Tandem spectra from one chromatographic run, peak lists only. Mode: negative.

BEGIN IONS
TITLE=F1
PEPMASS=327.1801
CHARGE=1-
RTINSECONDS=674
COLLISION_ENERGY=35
327.1810 100
185.0078 41
186.0158 14
184.0148 12
183.0119 9
185.0166 6
242.9864 2
186.0249 2
END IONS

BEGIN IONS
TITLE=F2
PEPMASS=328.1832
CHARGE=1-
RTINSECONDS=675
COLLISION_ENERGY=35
328.1824 100
185.0080 20
186.0096 11
185.0165 5
187.0184 4
184.0147 3
112.9847 2
180.9889 2
101.9164 2
141.8853 2
85.9993 2
140.1241 2
283.1024 2
79.8890 2
END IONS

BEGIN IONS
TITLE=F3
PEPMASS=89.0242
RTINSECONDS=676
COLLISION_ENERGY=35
89.0241 100
51.1615 14
72.5978 14
85.6353 14
63.8089 13
72.1736 13
68.5608 13
51.2007 13
50.9184 12
67.5743 12
END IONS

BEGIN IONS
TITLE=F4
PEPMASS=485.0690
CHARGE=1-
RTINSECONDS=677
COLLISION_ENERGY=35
256.2364 100
387.0344 62
255.2331 59
230.9777 29
309.0076 27
340.9833 26
248.2927 24
50.9147 24
367.0276 23
260.9123 22
137.1693 22
408.1887 21
195.1419 20
106.0877 19
END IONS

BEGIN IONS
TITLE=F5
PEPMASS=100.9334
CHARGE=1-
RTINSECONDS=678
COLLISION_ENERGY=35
74.1958 100
53.4279 99
68.5608 96
95.1502 88
56.3241 87
60.8948 86
67.1476 85
72.7963 85
65.1679 83
END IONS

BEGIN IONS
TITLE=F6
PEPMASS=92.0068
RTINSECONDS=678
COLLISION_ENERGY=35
74.2715 100
54.5410 93
78.0523 85
62.7910 78
END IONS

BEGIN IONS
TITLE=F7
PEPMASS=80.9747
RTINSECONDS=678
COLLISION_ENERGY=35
73.5527 100
71.1889 97
50.1308 88
77.5665 84
65.8148 78
61.0240 72
END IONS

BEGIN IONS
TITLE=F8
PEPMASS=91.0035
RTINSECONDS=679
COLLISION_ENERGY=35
88.9785 100
62.5894 91
62.8380 89
59.1438 88
57.3667 81
50.7135 80
END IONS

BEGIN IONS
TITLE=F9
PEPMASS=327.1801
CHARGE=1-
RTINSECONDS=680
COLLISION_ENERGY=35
327.1819 100
185.0078 47
184.0151 12
183.0121 11
242.9860 10
186.0158 9
185.0167 7
END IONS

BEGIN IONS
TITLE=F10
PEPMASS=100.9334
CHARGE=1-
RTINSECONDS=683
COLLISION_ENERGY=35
94.5380 100
74.7110 93
51.1434 91
52.6082 91
51.1450 91
55.5120 91
END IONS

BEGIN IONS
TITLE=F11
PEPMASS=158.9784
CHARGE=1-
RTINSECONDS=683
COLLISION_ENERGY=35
102.9885 100
130.9833 71
68.9953 26
75.0048 15
148.8913 7
END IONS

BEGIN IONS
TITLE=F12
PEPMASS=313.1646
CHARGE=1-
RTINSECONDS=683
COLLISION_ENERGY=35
313.1617 100
185.0078 55
184.0152 11
183.0116 8
186.0156 7
292.2672 4
88.0753 4
272.7744 3
271.0085 3
101.0827 3
81.0874 3
END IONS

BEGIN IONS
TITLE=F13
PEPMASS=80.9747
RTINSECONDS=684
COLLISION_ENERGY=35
57.9820 100
END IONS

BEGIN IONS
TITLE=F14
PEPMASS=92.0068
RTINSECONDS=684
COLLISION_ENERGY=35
78.3708 100
69.2264 91
87.9077 91
60.6367 80
END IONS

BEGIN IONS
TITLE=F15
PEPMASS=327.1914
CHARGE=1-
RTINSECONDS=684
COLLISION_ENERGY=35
185.0078 100
184.0149 31
242.9854 22
183.0115 22
185.0166 18
186.0151 15
186.0240 6
149.9888 6
76.0661 5
299.9221 4
104.9881 4
83.0499 4
END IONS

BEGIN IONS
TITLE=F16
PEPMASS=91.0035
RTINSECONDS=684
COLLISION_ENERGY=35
57.2153 100
57.9510 98
70.2849 98
54.3867 93
82.2967 90
74.2972 90
END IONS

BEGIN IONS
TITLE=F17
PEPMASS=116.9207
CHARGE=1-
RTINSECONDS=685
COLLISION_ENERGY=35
99.9255 100
73.0291 8
100.9255 6
END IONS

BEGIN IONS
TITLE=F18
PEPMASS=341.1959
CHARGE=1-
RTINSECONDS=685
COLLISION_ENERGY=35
341.1981 100
185.0078 50
183.0119 16
184.0151 16
216.9893 13
236.9958 9
185.0171 8
198.0312 2
199.0238 2
END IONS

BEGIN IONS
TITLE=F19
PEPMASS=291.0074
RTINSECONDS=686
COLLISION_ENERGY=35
186.9986 100
166.9923 71
207.0048 43
116.9953 31
284.0891 13
114.0193 12
214.9612 12
END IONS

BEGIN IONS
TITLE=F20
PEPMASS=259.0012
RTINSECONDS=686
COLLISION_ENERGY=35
154.9922 100
174.9985 80
150.0011 16
150.0077 16
149.9810 16
146.9383 14
69.0872 14
208.2322 13
END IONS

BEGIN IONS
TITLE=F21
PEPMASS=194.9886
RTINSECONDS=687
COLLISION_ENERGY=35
130.9922 100
104.9285 24
122.8376 6
89.0886 6
160.1320 5
END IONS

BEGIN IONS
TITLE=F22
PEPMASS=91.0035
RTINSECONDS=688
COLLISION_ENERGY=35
87.6179 100
60.0556 98
83.7603 91
56.0425 90
81.2230 88
52.7090 78
END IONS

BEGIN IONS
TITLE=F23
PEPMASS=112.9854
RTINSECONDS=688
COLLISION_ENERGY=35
68.9955 100
END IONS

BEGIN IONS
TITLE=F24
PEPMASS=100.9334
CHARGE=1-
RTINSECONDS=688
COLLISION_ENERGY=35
55.5161 100
53.7737 94
62.6665 93
53.9252 92
53.1856 89
END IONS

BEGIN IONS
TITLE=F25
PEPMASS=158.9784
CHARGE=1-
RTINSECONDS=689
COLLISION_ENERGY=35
102.9885 100
130.9834 68
68.9953 24
75.0048 9
86.9934 9
72.9044 7
125.8544 7
END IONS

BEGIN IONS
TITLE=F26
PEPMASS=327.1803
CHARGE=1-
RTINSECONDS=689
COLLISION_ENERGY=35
327.1808 100
185.0078 50
242.9863 22
184.0153 12
183.0119 11
185.0163 8
186.0157 7
190.9626 3
60.8854 3
205.7972 3
286.9918 3
56.0768 2
END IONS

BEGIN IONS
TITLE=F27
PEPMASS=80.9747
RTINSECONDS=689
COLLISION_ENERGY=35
60.7876 100
54.4822 88
60.5226 87
END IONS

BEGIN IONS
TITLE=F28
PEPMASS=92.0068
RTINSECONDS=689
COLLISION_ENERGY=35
59.0683 100
75.0681 97
62.0604 96
63.9775 95
END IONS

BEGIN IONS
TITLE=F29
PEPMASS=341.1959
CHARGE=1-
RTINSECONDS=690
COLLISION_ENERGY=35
341.1980 100
185.0078 51
183.0119 15
184.0155 15
185.0167 9
216.9894 5
236.9958 3
171.9999 2
END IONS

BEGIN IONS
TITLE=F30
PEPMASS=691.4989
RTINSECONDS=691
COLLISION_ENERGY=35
254.2206 100
253.2172 96
255.2329 65
691.5078 56
256.2375 55
255.2219 33
225.1858 30
257.2391 22
227.2018 18
339.2001 18
152.9956 10
78.9586 8
140.0112 7
258.2414 5
228.2051 5
391.2256 4
END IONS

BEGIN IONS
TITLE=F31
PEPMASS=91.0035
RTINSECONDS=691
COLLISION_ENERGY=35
80.6441 100
84.8632 97
73.4008 94
68.3884 91
73.4030 87
60.8346 87
62.6761 86
51.6576 84
76.1479 83
53.7366 79
END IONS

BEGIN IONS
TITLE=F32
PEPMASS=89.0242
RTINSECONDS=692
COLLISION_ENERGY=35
89.0241 100
66.0361 23
61.9175 21
55.0610 20
END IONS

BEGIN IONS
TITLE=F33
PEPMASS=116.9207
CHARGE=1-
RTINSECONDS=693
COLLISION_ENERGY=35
99.9255 100
100.9255 7
73.0291 5
END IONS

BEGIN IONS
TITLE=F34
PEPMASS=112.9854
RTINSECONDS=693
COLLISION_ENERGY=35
68.9955 100
END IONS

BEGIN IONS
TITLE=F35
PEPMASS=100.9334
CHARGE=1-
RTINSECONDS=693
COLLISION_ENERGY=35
77.5302 100
89.1442 100
57.0219 96
75.9446 93
87.7682 92
52.2866 89
69.2679 88
END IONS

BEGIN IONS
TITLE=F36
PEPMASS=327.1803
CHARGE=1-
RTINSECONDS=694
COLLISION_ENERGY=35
327.1807 100
185.0078 56
242.9859 30
184.0148 20
183.0118 15
185.0164 10
186.0148 6
61.9879 5
267.8396 5
193.0878 4
245.0510 4
END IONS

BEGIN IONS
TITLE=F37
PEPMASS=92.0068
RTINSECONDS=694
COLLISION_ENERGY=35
64.3812 100
50.0871 77
END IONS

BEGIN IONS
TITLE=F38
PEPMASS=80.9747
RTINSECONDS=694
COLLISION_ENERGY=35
70.1178 100
72.1551 90
75.2237 85
52.5624 85
62.4251 84
54.9747 82
END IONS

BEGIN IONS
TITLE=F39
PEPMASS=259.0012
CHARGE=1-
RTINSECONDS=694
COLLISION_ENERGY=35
154.9921 100
174.9982 62
102.9486 16
51.9386 14
76.9281 13
53.9041 13
END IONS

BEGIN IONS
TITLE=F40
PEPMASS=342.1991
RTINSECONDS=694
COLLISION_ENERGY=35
342.1980 100
185.0079 32
186.0112 21
258.7862 4
184.0150 3
82.8949 3
327.8668 3
314.3740 3
END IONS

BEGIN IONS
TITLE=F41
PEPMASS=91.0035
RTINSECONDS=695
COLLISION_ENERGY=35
65.9980 100
84.4702 100
66.6563 98
70.7961 95
54.2492 94
52.9123 92
END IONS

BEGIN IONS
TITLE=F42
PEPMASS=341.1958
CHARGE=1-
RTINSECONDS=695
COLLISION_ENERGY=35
341.1983 100
185.0079 46
184.0153 14
183.0120 12
185.0173 8
216.9893 6
236.9951 5
186.0159 4
END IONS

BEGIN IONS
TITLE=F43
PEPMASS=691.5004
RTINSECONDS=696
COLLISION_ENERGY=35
254.2206 100
253.2172 82
256.2374 44
255.2334 44
691.5072 43
255.2224 34
225.1857 24
257.2394 20
227.2017 15
78.9588 8
152.9954 8
140.0112 7
228.2042 5
645.4512 5
454.2851 4
END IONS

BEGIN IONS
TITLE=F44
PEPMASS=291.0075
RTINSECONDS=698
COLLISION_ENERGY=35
186.9983 100
166.9922 55
116.9954 45
207.0049 35
92.9954 19
150.0119 13
150.0051 12
282.1747 11
150.0188 10
149.9986 10
196.1670 10
283.1429 10
219.0461 10
66.9261 9
END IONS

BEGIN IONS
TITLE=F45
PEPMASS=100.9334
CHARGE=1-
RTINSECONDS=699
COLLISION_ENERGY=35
65.2142 100
90.7018 96
59.9822 90
END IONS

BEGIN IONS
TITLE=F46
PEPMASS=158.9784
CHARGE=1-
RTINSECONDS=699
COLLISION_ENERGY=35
102.9885 100
130.9832 63
68.9955 23
86.9933 13
112.9851 8
68.9972 5
END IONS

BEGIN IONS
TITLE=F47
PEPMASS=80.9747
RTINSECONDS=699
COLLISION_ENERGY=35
60.4798 100
65.3668 86
55.5750 85
67.8450 84
END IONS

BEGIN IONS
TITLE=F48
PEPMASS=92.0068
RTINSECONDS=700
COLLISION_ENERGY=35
68.1951 100
87.6277 91
83.0219 89
69.2601 89
51.5912 84
62.8120 83
END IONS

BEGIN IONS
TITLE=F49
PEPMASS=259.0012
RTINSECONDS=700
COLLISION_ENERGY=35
154.9925 100
174.9984 64
126.0121 12
82.9316 11
248.1501 11
107.9191 11
91.9768 10
74.9022 10
109.0124 10
69.0404 10
76.0531 9
244.1544 9
END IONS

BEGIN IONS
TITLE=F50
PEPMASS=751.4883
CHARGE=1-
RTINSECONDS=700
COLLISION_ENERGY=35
253.2172 100
688.4923 46
255.2329 36
61.9879 7
452.2784 5
END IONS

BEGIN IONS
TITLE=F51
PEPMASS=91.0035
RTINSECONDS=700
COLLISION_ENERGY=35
72.4950 100
52.9137 91
58.3396 84
55.8103 84
80.9276 77
END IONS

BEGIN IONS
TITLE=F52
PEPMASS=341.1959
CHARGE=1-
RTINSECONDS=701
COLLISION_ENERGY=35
341.1969 100
185.0078 33
186.0154 14
216.9892 10
184.0146 9
183.0119 8
236.9951 7
185.0165 4
199.0232 2
257.0011 2
299.1650 1
END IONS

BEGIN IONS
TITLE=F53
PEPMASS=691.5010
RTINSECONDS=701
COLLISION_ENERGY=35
254.2205 100
253.2173 79
691.5072 44
255.2333 37
256.2378 33
255.2223 31
225.1858 26
257.2392 20
227.2014 13
78.9586 8
256.2253 7
152.9954 7
258.2411 6
140.0113 5
645.4506 5
283.2637 4
391.2258 4
END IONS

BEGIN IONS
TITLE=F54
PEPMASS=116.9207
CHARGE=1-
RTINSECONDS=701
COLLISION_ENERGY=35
99.9255 100
100.9255 7
73.0291 4
END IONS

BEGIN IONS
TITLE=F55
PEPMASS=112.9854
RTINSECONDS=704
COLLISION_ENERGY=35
68.9955 100
END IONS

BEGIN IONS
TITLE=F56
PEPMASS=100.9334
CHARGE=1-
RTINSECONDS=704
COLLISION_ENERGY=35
64.6021 100
52.5850 94
78.2247 94
89.2643 91
65.4579 91
68.7452 91
END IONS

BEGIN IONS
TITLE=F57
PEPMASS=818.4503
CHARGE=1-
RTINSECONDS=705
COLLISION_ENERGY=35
818.4506 100
253.2171 86
255.2328 44
536.2307 32
196.0377 29
383.1749 27
534.2137 18
298.0008 16
78.9586 15
375.1621 14
164.9267 14
353.1644 9
373.1461 8
279.9906 6
223.9640 6
355.1799 5
140.0109 4
438.4785 4
229.1345 4
583.9711 4
592.9261 4
82.0481 4
END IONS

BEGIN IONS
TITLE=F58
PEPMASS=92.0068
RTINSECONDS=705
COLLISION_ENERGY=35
57.9446 100
72.2561 96
72.5231 92
88.9791 91
END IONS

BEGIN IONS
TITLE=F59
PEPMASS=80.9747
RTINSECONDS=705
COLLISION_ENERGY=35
63.4048 100
69.2197 98
52.2933 93
66.9776 92
END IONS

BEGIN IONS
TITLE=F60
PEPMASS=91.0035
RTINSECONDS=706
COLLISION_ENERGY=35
57.0678 100
50.3822 86
66.6713 82
76.5740 82
END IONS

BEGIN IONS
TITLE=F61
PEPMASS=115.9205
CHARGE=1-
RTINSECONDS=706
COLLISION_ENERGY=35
99.9255 100
115.9204 73
END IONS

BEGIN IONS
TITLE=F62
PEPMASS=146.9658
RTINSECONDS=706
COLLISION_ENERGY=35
61.9881 100
END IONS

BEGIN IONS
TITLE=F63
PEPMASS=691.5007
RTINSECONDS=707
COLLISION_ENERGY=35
254.2206 100
253.2172 80
691.5072 50
255.2333 44
256.2378 39
255.2223 32
225.1858 29
257.2390 19
227.2017 15
645.4487 10
152.9953 9
78.9586 8
258.2414 7
228.2046 7
196.0371 5
140.0113 5
284.2684 4
END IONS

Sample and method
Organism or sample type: Vibrio cholerae
Instrument: Thermo Fusion Orbitrap
Strain: N16961 background
Method: rp neg
Material: bacterial cells
Sample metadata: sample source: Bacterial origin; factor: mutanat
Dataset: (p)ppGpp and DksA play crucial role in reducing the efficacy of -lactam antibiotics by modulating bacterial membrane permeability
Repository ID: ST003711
